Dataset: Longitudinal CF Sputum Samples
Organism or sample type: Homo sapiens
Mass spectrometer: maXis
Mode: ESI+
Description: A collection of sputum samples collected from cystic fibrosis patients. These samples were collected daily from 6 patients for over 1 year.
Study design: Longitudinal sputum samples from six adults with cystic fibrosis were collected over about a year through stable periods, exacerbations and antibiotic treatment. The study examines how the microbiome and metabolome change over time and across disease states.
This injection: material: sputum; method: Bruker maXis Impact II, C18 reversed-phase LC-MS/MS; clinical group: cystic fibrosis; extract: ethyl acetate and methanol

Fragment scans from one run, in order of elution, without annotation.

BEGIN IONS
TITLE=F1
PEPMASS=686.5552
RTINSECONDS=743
123.0800 158
169.0486 155
184.0728 325
195.0607 222
197.0788 107
221.0449 263
223.0697 102
239.0542 195
241.0699 999
257.0646 104
259.0799 156
297.1331 103
315.1398 143
318.2126 111
END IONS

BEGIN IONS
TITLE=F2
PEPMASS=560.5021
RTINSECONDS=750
107.0865 92
136.1246 77
166.0948 56
191.1785 72
265.2769 73
279.1176 62
308.2962 64
373.7315 46
407.2038 59
446.4483 55
489.3031 63
499.4409 46
560.5055 999
END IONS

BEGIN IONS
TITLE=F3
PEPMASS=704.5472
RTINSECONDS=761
83.0848 41
184.0714 999
185.0735 102
190.1274 44
279.1963 43
283.2596 50
286.1360 56
304.1534 50
313.2730 45
322.1647 48
339.2848 132
434.2812 69
563.5371 42
592.4431 48
END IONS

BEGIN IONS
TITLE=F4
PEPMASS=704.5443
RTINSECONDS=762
184.0722 999
190.1217 128
286.1429 124
304.1563 130
322.1621 115
339.2903 299
340.2911 96
350.1615 183
434.2892 194
435.2957 134
462.2804 108
561.5236 75
563.5332 73
704.5391 260
END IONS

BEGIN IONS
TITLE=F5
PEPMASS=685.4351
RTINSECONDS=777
121.1026 16
148.1192 12
178.0748 10
209.0920 14
497.2739 22
552.3365 19
553.3306 26
608.3864 21
609.4198 15
665.4645 22
666.4814 18
681.7125 10
683.5892 11
685.4373 999
END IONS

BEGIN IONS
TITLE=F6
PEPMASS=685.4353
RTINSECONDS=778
339.2930 6
384.1600 6
440.2066 12
496.2717 22
497.2694 18
552.3323 21
553.3393 26
607.4355 6
608.3990 13
609.4031 18
610.4008 15
664.4600 9
665.4551 15
685.4354 999
END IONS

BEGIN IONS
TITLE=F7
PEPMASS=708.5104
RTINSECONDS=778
184.0717 698
439.2051 199
495.2645 820
496.2692 223
497.2740 64
551.3262 908
552.3369 373
553.3339 64
607.3909 999
608.3940 449
609.3878 97
663.4506 764
664.4498 327
665.4623 51
END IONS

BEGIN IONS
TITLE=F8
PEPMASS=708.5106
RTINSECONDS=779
184.0726 169
439.2013 59
495.2660 557
496.2669 158
551.3284 873
552.3338 282
553.3288 45
607.3893 999
608.3926 419
609.3929 54
663.4523 909
664.4574 390
665.4594 98
708.5112 37
END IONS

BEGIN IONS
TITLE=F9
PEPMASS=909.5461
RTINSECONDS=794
184.0728 571
185.0788 62
283.0197 999
284.0214 67
286.9868 62
341.3018 55
627.5411 117
628.5422 88
629.5442 170
649.5162 157
650.5150 106
651.5182 53
907.5263 147
909.5480 496
END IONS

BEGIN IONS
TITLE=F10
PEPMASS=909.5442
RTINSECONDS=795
184.0720 835
283.0171 999
286.9921 105
301.0203 77
341.3023 114
627.5363 176
628.5321 112
629.5410 169
630.5602 111
649.5184 289
650.5246 114
906.7311 186
907.5189 174
909.5452 877
END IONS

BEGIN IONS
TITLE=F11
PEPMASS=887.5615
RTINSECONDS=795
184.0722 660
269.2282 72
283.0188 999
341.3058 142
342.3127 71
603.5323 70
627.5358 823
628.5320 436
629.5439 230
630.5419 79
631.5693 84
883.7216 65
885.5445 409
887.5548 153
END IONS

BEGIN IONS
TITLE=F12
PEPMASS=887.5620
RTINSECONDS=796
184.0714 704
283.0170 999
341.3039 441
603.5245 117
605.5490 127
606.5720 117
607.5573 100
625.5212 152
627.5296 771
628.5355 321
629.5438 244
630.5545 203
885.5473 194
887.5502 261
END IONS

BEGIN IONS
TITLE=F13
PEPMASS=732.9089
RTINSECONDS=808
136.0743 207
184.0713 999
267.1382 128
339.2900 816
340.2926 257
392.2960 196
462.3033 131
551.9895 120
589.5583 320
592.5611 213
694.0143 127
713.0820 131
728.1541 141
732.9081 713
END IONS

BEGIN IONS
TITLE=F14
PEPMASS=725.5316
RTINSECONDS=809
184.0706 308
337.2720 118
339.2910 150
361.2734 999
362.2673 143
363.2900 206
364.2635 340
583.5123 253
584.5121 135
585.5151 117
683.0019 102
722.6178 125
722.7692 143
723.5062 103
END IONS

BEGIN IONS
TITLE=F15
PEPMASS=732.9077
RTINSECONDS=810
184.0721 999
186.1231 144
215.1309 109
339.2895 438
340.2977 113
392.2860 252
430.0522 100
589.5555 179
591.5660 181
592.5608 114
605.5594 116
650.6462 111
728.6492 276
732.9169 401
END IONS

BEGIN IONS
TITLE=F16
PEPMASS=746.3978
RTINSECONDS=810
113.0643 98
184.0716 999
185.0838 106
297.1617 120
384.2097 101
526.8751 103
603.5371 340
604.5493 153
605.5512 901
606.5519 357
609.5333 100
692.8448 105
731.1747 114
743.7857 100
END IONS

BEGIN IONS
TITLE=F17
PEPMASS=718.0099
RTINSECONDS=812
101.0663 160
110.0698 332
121.0006 205
184.0753 999
203.1436 143
215.1431 139
248.9036 131
277.1482 277
372.1761 136
571.6578 137
577.5248 373
624.5499 160
632.6934 141
713.0843 158
END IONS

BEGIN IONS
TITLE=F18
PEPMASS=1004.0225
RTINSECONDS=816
180.1319 71
249.1249 107
404.0104 68
627.5259 80
699.2006 83
793.4738 73
826.9579 136
838.9695 67
841.8782 78
917.6644 82
924.9534 98
943.9916 999
945.0079 115
951.0621 68
END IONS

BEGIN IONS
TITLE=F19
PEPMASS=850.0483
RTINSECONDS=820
90.9736 104
127.0826 103
184.0741 108
232.1231 85
390.8634 75
503.7595 96
635.7126 92
669.7009 88
700.6825 75
709.4747 90
711.3644 79
808.0046 999
808.2851 124
809.0225 158
END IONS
